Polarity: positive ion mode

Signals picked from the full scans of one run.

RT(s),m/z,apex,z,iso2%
1003,503.418,1.7e2,-,-
1003,445.325,2.1e2,-,-
1003,548.498,1.8e2,-,-
1004,393.297,3.0e2,-,-
1004,371.308,2.7e2,-,-
1006,617.512,1.8e2,-,-
1006,537.480,2.0e2,-,-
1007,579.518,2.0e2,-,-
1007,612.512,1.9e2,-,-
1007,393.304,1.7e2,-,-
1007,615.500,1.6e2,-,-
1008,535.475,1.9e2,-,-
1008,589.500,1.7e2,-,-
1008,610.176,1.3e3,1,47
1008,525.465,2.2e2,-,-
1008,493.429,1.7e2,-,-
1008,508.461,1.6e2,-,-
1009,624.195,2.2e2,1,50
1009,447.350,2.1e2,-,-
1009,557.453,2.0e2,-,-
1009,601.505,1.7e2,-,-
1010,548.490,1.8e2,-,-
1010,619.536,1.7e2,-,-
1011,614.495,2.5e2,-,-
1011,552.528,1.8e2,-,-
1011,634.591,1.8e2,-,-
1012,604.554,1.9e2,-,-
1012,496.445,1.7e2,-,-
1012,608.577,2.1e2,-,-
1012,547.465,2.0e2,-,-
1013,620.576,1.9e2,-,-
1013,603.516,1.7e2,-,-
1013,587.488,1.7e2,-,-
1013,503.409,1.9e2,-,-
1013,588.521,1.7e2,-,-
1014,575.478,2.0e2,-,-
1014,618.576,1.8e2,-,-
1014,615.498,1.7e2,-,-
1014,482.416,2.1e2,-,-
1014,580.561,2.0e2,-,-
1014,551.499,1.8e2,-,-
1014,574.505,1.7e2,-,-
1014,569.460,1.7e2,-,-
1015,468.397,1.8e2,-,-
1015,630.541,1.8e2,-,-
1015,656.537,1.7e2,-,-
1015,548.481,2.0e2,-,-
1015,618.567,2.0e2,-,-
1015,607.536,1.9e2,-,-
1015,622.579,1.9e2,-,-
1015,445.322,1.8e2,-,-
1015,479.413,1.7e2,-,-
1015,477.403,1.7e2,-,-
1015,615.509,1.7e2,-,-
1016,440.356,2.5e2,-,-
1016,536.489,2.0e2,-,-
1016,561.471,2.0e2,-,-
1017,593.534,1.9e2,-,-
1017,545.455,1.9e2,-,-
1017,563.489,1.9e2,-,-
1018,526.422,1.7e2,-,-
1018,489.399,1.7e2,-,-
1018,536.157,1.0e3,1,41
1018,658.518,2.4e2,-,-
1019,606.570,2.4e2,-,-
1019,609.552,1.7e2,-,-
1020,601.495,1.8e2,-,-
1020,454.376,1.8e2,-,-
1021,549.483,2.1e2,-,-
1021,562.510,2.1e2,-,-
1022,702.206,1.8e2,1,68
1023,556.443,1.8e2,-,-
1023,700.579,1.7e2,-,-
1023,338.315,2.4e3,-,-
1023,562.505,2.4e2,-,-
1023,503.410,2.4e2,-,-
1023,536.495,2.3e2,-,-
1023,607.541,2.3e2,-,-
1023,228.192,2.1e2,-,-
1023,603.509,2.0e2,-,-
1023,628.526,2.0e2,-,-
1023,601.485,2.0e2,-,-
1023,522.474,2.0e2,-,-
1023,510.481,1.9e2,-,-
1023,321.309,1.8e2,-,-
1023,438.379,1.7e2,-,-
1023,527.424,1.7e2,-,-
1023,597.500,1.7e2,-,-
1023,627.518,1.7e2,-,-
1023,558.467,1.6e2,-,-
1024,339.336,1.3e3,-,-
1024,675.668,6.9e2,1,20
1024,614.500,2.7e2,-,-
1024,580.563,2.5e2,1,-
1024,338.783,2.3e2,-,-
1024,340.349,2.2e2,-,-
1024,549.493,2.2e2,-,-
1024,621.554,2.1e2,-,-
1024,602.531,2.0e2,-,-
1024,612.523,2.0e2,-,-
1024,546.471,1.9e2,-,-
1024,589.513,1.9e2,-,-
1024,473.365,1.7e2,-,-
1024,477.406,1.7e2,-,-
1024,482.415,2.7e2,-,-
1024,449.373,2.0e2,-,-
1024,494.439,1.8e2,-,-
1025,548.490,2.4e2,-,-
1025,570.460,2.4e2,-,-
1025,468.399,2.1e2,-,-
1025,509.462,1.9e2,-,-
1025,636.613,1.8e2,-,-
1025,481.428,1.7e2,-,-
1025,551.496,2.2e2,-,-
1026,437.371,1.8e2,-,-
1026,512.406,1.7e2,-,-
1026,594.565,2.7e2,-,-
1026,534.477,2.1e2,-,-
1026,459.350,1.8e2,-,-
1026,396.329,1.8e2,-,-
1027,594.576,2.4e2,-,-
1027,576.523,2.3e2,-,-
1027,557.455,2.2e2,-,-
1027,568.565,2.0e2,-,-
1027,491.415,2.0e2,-,-
1027,658.510,1.8e2,-,-
1027,622.608,1.7e2,-,-
1027,484.380,3.4e2,-,-
1027,528.411,2.8e2,-,-
1027,563.488,2.7e2,-,-
1027,578.541,2.6e2,-,-
1027,560.486,2.0e2,-,-
1027,449.368,1.9e2,-,-
1027,605.545,1.8e2,-,-
1027,598.514,1.7e2,-,-
1027,556.451,1.7e2,-,-
1028,526.424,2.1e2,-,-
1028,582.582,1.7e2,-,-
1028,552.518,2.6e2,-,-
1028,531.432,2.4e2,-,-
1029,465.399,1.8e2,-,-
1029,647.565,1.7e2,-,-
1029,631.533,1.7e2,-,-
1029,440.357,2.8e2,-,-
1029,592.556,2.8e2,-,-
1029,524.485,2.6e2,-,-
1029,606.572,2.5e2,-,-
1029,547.474,2.2e2,-,-
1029,493.432,2.1e2,-,-
1029,617.512,2.1e2,-,-
1029,509.463,1.9e2,-,-
1029,527.420,1.8e2,-,-
1030,550.508,2.8e2,-,-
1030,566.536,2.7e2,-,-
1030,482.414,2.5e2,-,-
1030,537.485,2.2e2,-,-
1030,619.520,2.2e2,-,-
1030,506.442,1.9e2,-,-
1030,542.432,1.9e2,-,-
1030,467.410,1.9e2,-,-
1030,558.468,1.7e2,-,-
1030,505.432,2.2e2,-,-
1030,628.535,2.0e2,-,-
1030,634.608,1.7e2,-,-
1031,564.525,3.1e2,-,-
1031,531.440,2.3e2,-,-
1031,538.514,2.3e2,-,-
1031,618.564,2.3e2,-,-
1031,624.586,2.0e2,-,-
1031,608.594,1.9e2,-,-
1031,585.481,1.8e2,-,-
1031,513.413,1.7e2,-,-
1031,570.459,2.5e2,-,-
1031,600.494,2.3e2,-,-
1031,612.519,2.1e2,-,-
1031,576.530,1.9e2,-,-
1031,610.604,1.7e2,-,-
1031,626.552,1.7e2,-,-
1032,620.588,2.3e2,-,-
1032,503.415,2.1e2,-,-
1032,533.461,2.0e2,-,-
1032,591.524,2.0e2,-,-
1032,481.421,1.7e2,-,-
1032,622.583,2.3e2,-,-
1032,587.489,1.9e2,-,-
1032,593.551,1.7e2,-,-
1032,579.543,1.7e2,-,-
1033,563.491,2.5e2,-,-
1033,580.557,2.4e2,-,-
1033,548.497,2.0e2,-,-
1033,410.345,2.0e2,-,-
1033,479.417,1.9e2,-,-
1033,599.505,1.8e2,-,-
1033,573.469,2.5e2,-,-
1033,621.558,2.1e2,-,-
1033,498.396,2.0e2,-,-
1033,607.548,2.0e2,-,-
1033,597.498,1.7e2,-,-
1034,571.464,2.5e2,-,-
1034,419.322,2.2e2,1,-
1034,522.478,2.1e2,-,-
1034,495.441,2.1e2,-,-
1034,489.403,2.0e2,-,-
1034,556.448,1.8e2,-,-
1034,520.463,1.8e2,-,-
1034,481.428,1.7e2,-,-
1035,572.456,2.7e2,-,-
1035,590.539,2.4e2,-,-
1035,519.447,2.1e2,-,-
1035,608.593,2.1e2,-,-
1035,656.551,1.8e2,-,-
1036,538.507,2.7e2,-,-
1036,588.516,1.9e2,-,-
1036,498.389,1.6e2,-,-
1036,576.518,2.2e2,-,-
1036,602.531,2.1e2,-,-
1036,594.581,2.0e2,-,-
1036,468.398,1.9e2,-,-
1037,614.501,2.7e2,-,-
1037,523.478,2.0e2,-,-
1037,552.520,2.6e2,-,-
1037,562.510,2.4e2,-,-
1037,445.322,2.2e2,-,-
1037,533.465,1.9e2,-,-
1037,531.446,1.9e2,-,-
1037,560.490,1.9e2,-,-
1038,589.503,1.8e2,-,-
1038,447.356,1.7e2,-,-
1038,566.536,2.3e2,-,-
1038,475.388,1.9e2,-,-
1038,658.509,1.8e2,-,-
1038,479.422,1.7e2,-,-
1038,569.460,1.7e2,-,-
1039,602.524,1.9e2,-,-
1039,468.403,1.9e2,-,-
1039,513.415,1.7e2,-,-
1039,571.466,2.5e2,-,-
1039,606.571,2.5e2,-,-
1040,600.499,2.1e2,-,-
1040,508.462,1.9e2,-,-
1040,529.422,2.4e2,-,-
1040,522.479,2.1e2,-,-
1040,583.478,1.7e2,-,-
1041,510.481,1.8e2,-,-
1041,570.464,2.4e2,-,-
1041,618.575,2.1e2,-,-
1041,508.456,1.9e2,-,-
1041,576.530,1.9e2,-,-
1042,608.580,2.5e2,-,-
1042,552.528,2.4e2,-,-
1042,694.495,2.2e2,-,-
1042,496.454,1.7e2,-,-
1042,764.530,4.7e2,1,-
1042,763.512,4.1e2,-,-
1042,750.518,3.1e2,1,29
1042,663.455,2.6e2,1,-
1043,708.508,2.2e2,-,-
1043,578.536,2.6e2,-,-
1043,513.410,1.7e2,-,-
1043,554.538,1.7e2,-,-
1044,587.489,2.0e2,-,-
1044,636.617,1.9e2,-,-
1044,537.499,1.8e2,-,-
1044,599.512,1.7e2,-,-
1045,594.574,2.5e2,-,-
1045,517.428,2.5e2,-,-
1045,620.575,2.3e2,-,-
1045,468.396,1.9e2,-,-
1045,552.520,2.7e2,-,-
1046,603.522,1.9e2,-,-
1046,562.505,2.4e2,-,-
1046,604.551,2.3e2,-,-
1046,628.529,1.8e2,-,-
1047,440.360,2.6e2,-,-
1047,524.500,1.9e2,-,-
1047,547.471,1.9e2,-,-
1047,565.522,1.8e2,-,-
1047,487.383,1.7e2,-,-
1047,860.661,1.7e2,-,-
1047,569.470,1.7e2,-,-
1047,572.454,2.7e2,-,-
1047,564.524,2.6e2,-,-
1047,606.562,2.6e2,-,-
1047,529.426,2.4e2,-,-
1047,549.493,2.2e2,-,-
1048,578.544,2.5e2,-,-
1048,606.574,2.4e2,-,-
1048,493.433,2.1e2,-,-
1048,469.397,1.9e2,-,-
1048,816.633,1.8e2,1,29
1048,545.454,1.8e2,-,-
1048,447.355,1.7e2,-,-
1048,599.502,1.7e2,-,-
1048,563.492,2.1e2,-,-
1048,524.491,2.1e2,-,-
1048,561.491,1.8e2,-,-
1048,560.489,1.8e2,-,-
1048,510.477,1.7e2,-,-
1048,489.397,1.7e2,-,-
1048,700.580,1.7e2,-,-
1049,772.603,2.3e2,1,28
1049,574.499,1.9e2,-,-
1049,672.575,1.9e2,-,-
1049,591.533,1.7e2,-,-
1050,550.514,2.3e2,-,-
1050,632.575,2.4e2,-,-
1050,634.603,2.0e2,-,-
1050,602.533,1.8e2,-,-
1051,728.584,2.9e2,1,-
1051,522.484,1.9e2,-,-
1051,577.514,1.9e2,-,-
1051,758.213,1.9e2,1,73
1051,684.561,3.4e2,-,-
1052,684.196,6.5e2,1,54
1052,608.583,2.3e2,-,-
1052,698.584,2.0e2,-,-
1052,687.191,2.0e2,1,-
1052,574.505,1.8e2,-,-
1052,698.212,1.8e2,1,-
1052,468.395,1.7e2,-,-
1052,686.584,1.7e2,-,-
1053,606.571,2.3e2,-,-
1053,594.570,2.2e2,-,-
1053,685.568,1.8e2,-,-
1053,641.528,1.8e2,-,-
1053,587.491,1.7e2,-,-
1053,699.583,1.7e2,-,-
1053,526.431,2.1e2,-,-
1054,640.536,3.4e2,1,-
1054,596.501,2.4e2,-,-
1054,590.539,2.2e2,-,-
1054,623.558,1.9e2,-,-
1054,631.534,1.8e2,-,-
1054,656.548,1.7e2,-,-
1054,642.547,1.7e2,-,-
1055,597.500,2.4e2,-,-
1055,622.587,2.3e2,-,-
1055,102.126,2.0e2,-,-
1055,602.521,2.2e2,-,-
1055,558.462,1.7e2,-,-
1056,566.526,3.1e2,-,-
1056,557.450,2.5e2,-,-
1056,493.428,1.9e2,-,-
1056,146.978,3.5e2,-,-
1056,578.537,2.6e2,-,-
1056,445.320,2.4e2,-,-
1056,620.580,2.4e2,-,-
1056,103.955,2.4e2,-,-
1056,601.499,2.3e2,-,-
1056,479.418,1.8e2,-,-
1056,591.542,1.7e2,-,-
1057,513.411,2.4e2,-,-
1057,401.281,2.3e2,1,-
1057,580.556,2.3e2,-,-
1057,508.458,2.2e2,-,-
1057,644.560,2.0e2,-,-
1057,357.255,1.9e2,-,-
1058,522.476,2.4e2,-,-
1058,648.611,1.9e2,-,-
1058,632.587,1.8e2,-,-
1058,532.450,1.8e2,-,-
1059,552.516,2.7e2,-,-
1059,604.555,2.1e2,-,-
1059,662.618,1.7e2,-,-
1059,550.513,2.4e2,-,-
1059,622.600,2.2e2,-,-
1059,489.405,1.7e2,-,-
1060,566.538,2.6e2,-,-
1060,570.466,2.1e2,-,-
1060,535.484,2.1e2,-,-
1060,561.490,2.0e2,-,-
1060,645.543,1.8e2,-,-
1060,606.575,2.3e2,1,102
1060,634.597,2.2e2,-,-
1060,776.222,2.1e2,1,65
1060,646.586,2.0e2,-,-
1060,524.493,2.0e2,-,-
1060,473.366,1.9e2,-,-
1060,468.400,1.9e2,-,-
1061,564.530,2.4e2,-,-
1061,536.494,2.3e2,-,-
1061,548.493,2.2e2,-,-
1061,618.563,2.2e2,-,-
1061,601.505,2.1e2,-,-
1061,515.417,2.0e2,-,-
1061,494.437,1.7e2,-,-
1061,576.519,2.4e2,-,-
1061,604.551,2.4e2,-,-
1061,521.455,2.3e2,-,-
1061,577.505,2.1e2,-,-
1062,521.462,2.5e2,-,-
1062,546.477,1.8e2,-,-
1062,547.476,2.3e2,-,-
1062,559.473,2.1e2,-,-
1062,600.502,2.0e2,-,-
1062,602.532,1.9e2,-,-
1062,555.448,1.6e2,-,-
1063,463.387,2.4e2,-,-
1063,482.417,2.3e2,-,-
1063,538.510,2.3e2,1,-
